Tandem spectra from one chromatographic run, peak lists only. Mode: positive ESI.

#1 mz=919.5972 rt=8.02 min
133.0847 1
307.2608 1
308.2670 1
919.5977 100

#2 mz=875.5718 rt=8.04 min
307.2613 1
308.2674 1
875.5717 100

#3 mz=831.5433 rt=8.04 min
831.5444 100

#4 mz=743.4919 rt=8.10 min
743.4918 100

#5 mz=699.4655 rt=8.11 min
699.4655 100

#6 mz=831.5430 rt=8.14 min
831.3599 1
831.5443 100

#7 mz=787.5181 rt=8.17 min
787.3636 1
787.5178 100

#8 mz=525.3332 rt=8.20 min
283.2643 6
523.3611 100
525.3312 45

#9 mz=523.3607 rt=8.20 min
109.1017 1
283.2595 6
284.2643 1
523.3614 100

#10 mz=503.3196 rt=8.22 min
283.2634 13
307.2619 4
503.3185 100

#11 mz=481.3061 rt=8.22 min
80.9473 4
140.0692 3
283.2649 21
284.2689 5
479.3356 67
481.3047 100

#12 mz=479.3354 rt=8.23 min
283.2646 65
284.2659 17
479.3318 100

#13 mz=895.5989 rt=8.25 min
133.0857 1
140.0708 1
283.2628 2
284.2670 1
895.5974 100

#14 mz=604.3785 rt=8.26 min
307.2609 5
309.2797 14
310.2812 4
604.3802 100

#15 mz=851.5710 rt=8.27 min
283.2619 1
284.2629 1
851.5704 100

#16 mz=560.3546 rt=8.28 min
95.0845 1
133.0897 1
265.2497 1
309.2776 11
310.2804 4
560.3533 100

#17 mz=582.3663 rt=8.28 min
82.9470 3
309.2762 7
558.0168 5
582.3674 100

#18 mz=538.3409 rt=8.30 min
82.9472 1
89.0614 1
95.0869 1
256.2594 1
282.2799 1
283.2668 1
284.2925 1
309.2782 9
310.2841 2
311.2922 2
487.2930 1
538.3398 100

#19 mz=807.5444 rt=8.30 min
283.2620 1
807.5447 100

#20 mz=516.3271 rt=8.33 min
89.0598 2
283.2667 1
309.2776 12
310.2794 3
513.5040 1
516.3265 100

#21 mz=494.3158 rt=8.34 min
309.2781 10
310.2838 4
494.3135 100

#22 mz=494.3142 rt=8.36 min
309.2767 13
494.3122 100

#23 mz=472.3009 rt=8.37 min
95.0854 9
309.2720 19
310.2855 17
354.0745 13
472.3014 100

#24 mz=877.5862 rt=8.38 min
309.2773 1
310.2828 1
877.5869 100

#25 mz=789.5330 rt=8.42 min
309.2767 1
789.5340 100

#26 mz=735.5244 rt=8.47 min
133.0850 1
307.2629 2
309.2795 4
735.5226 100

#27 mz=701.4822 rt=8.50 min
80.9496 2
140.9041 1
310.2832 2
699.4485 1
701.4819 100

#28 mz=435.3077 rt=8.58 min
435.3047 100

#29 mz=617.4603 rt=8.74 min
125.9917 3
269.9336 3
289.9409 5
290.9310 3
329.9575 3
331.9520 6
351.9598 6
353.9573 4
373.9631 2
393.9700 16
413.9763 10
414.9644 3
415.9732 8
455.9861 12
457.9813 4
475.9931 14
477.9890 24
478.9802 2
540.0067 67
541.0033 3
558.0178 25
617.4608 100

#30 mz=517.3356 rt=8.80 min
311.2929 12
312.2945 4
517.3351 100

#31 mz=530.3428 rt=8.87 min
80.9477 5
184.8888 6
337.3008 6
530.3417 100

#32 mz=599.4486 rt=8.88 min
242.8485 7
312.3227 5
596.5941 9
599.4483 100

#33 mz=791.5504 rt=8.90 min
311.2903 1
789.5330 6
791.5492 100

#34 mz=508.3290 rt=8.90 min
128.9518 13
140.0686 14
256.2618 31
274.2793 16
508.3297 100

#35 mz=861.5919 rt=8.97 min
133.0865 2
284.8105 2
861.5934 100

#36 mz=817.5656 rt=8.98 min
816.4545 1
817.5649 100

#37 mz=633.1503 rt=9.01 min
73.0492 1
223.0644 7
224.0638 2
225.0566 3
227.0422 2
268.9966 2
281.0495 4
282.0520 2
285.0056 1
286.0120 2
287.0062 2
300.0675 2
301.0587 5
302.0603 2
355.0702 6
356.0716 4
357.0677 9
358.0686 3
359.0671 2
374.1024 2
631.4865 2
633.1508 100

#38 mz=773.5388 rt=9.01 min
307.2640 1
633.1448 1
773.5399 100

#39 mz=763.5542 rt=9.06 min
763.5552 100

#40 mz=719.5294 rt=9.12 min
717.4203 3
719.5298 100

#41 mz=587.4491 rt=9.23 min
242.8462 3
284.8134 6
558.0175 13
585.4464 4
587.4501 100

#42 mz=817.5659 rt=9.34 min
184.8876 2
284.8147 4
817.5648 100

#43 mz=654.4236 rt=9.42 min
184.8883 5
227.2015 16
284.8126 7
307.2703 5
654.4213 100

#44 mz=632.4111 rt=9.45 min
227.2007 19
228.1994 3
233.1493 4
284.8122 4
632.4098 100

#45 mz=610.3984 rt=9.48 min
107.9677 1
184.8914 2
227.2011 12
228.2046 1
283.2664 1
284.8164 1
355.0745 2
413.2652 1
607.4149 1
610.3978 100

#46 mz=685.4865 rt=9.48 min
149.0447 5
223.0627 9
225.0447 8
266.9972 9
281.0489 5
285.0107 9
286.0097 5
299.0619 6
300.0618 4
341.0182 14
342.0207 10
355.0695 33
356.0708 8
357.0683 7
359.0285 20
371.1005 10
373.0958 5
429.0914 9
430.0941 6
431.0872 4
445.1242 4
685.4883 100

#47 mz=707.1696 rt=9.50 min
184.8868 2
223.0613 3
225.0574 2
281.0522 4
284.8117 4
307.2625 4
355.0676 3
357.0675 6
358.0716 3
361.0248 2
373.0985 2
588.3752 3
707.1708 100

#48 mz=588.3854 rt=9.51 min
140.0669 1
184.8867 1
227.1998 9
228.2016 2
284.8139 1
558.0143 2
559.0145 1
588.3835 100

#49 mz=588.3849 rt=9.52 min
227.2008 5
284.8167 3
309.9560 1
558.0211 6
588.3842 100

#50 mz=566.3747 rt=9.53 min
184.8880 1
227.2012 10
228.2025 2
282.2785 2
283.2656 1
284.2890 1
284.8126 1
285.3017 1
308.2955 1
310.3105 1
311.2939 1
312.3051 1
312.3372 1
563.3780 1
566.3717 100

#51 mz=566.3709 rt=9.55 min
109.1013 1
184.8872 1
227.1988 9
228.2050 2
282.2758 1
283.2627 1
284.2951 1
284.8159 1
285.3000 1
299.3039 1
310.3119 2
311.2962 1
312.3346 1
563.3724 1
566.3714 100

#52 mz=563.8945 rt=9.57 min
80.9472 48
184.8891 61
227.1992 35
242.8498 35
282.2766 93
284.2947 56
299.3054 47
310.3159 100
311.3065 36

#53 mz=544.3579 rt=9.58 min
80.9490 2
140.0717 1
184.8896 1
227.2014 6
228.2048 1
257.2665 1
283.2689 1
312.2977 1
541.3506 1
541.5379 2
542.5442 1
544.3575 100

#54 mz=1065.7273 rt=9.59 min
227.2022 5
1065.7300 100

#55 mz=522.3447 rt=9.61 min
174.0721 3
227.2032 5
228.2065 2
287.1691 4
522.3448 100

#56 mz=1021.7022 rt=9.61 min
140.0676 1
227.2009 2
228.2033 1
284.8179 1
1017.7451 1
1021.7004 100

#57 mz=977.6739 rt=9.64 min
227.2009 2
228.2051 1
977.6752 100

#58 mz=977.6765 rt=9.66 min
190.8992 1
227.2014 2
228.2044 1
284.8149 1
977.6758 100

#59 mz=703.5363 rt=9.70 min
284.8109 3
355.0657 2
446.7108 4
700.4970 6
703.5341 100

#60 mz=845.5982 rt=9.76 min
227.2004 1
228.2037 1
845.5970 100

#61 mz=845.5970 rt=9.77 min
227.2007 2
228.2037 1
845.5970 100

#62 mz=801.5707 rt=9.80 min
227.1994 1
801.5699 100

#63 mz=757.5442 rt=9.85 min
227.2014 1
757.5444 100

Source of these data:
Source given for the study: Marine Sediment
Instrument: impact
Sample: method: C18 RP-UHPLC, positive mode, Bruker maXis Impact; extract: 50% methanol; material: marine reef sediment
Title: SEED Sediment Samples Dec 2018
Tags: Marine Sediment, Reef, Soil
Accession: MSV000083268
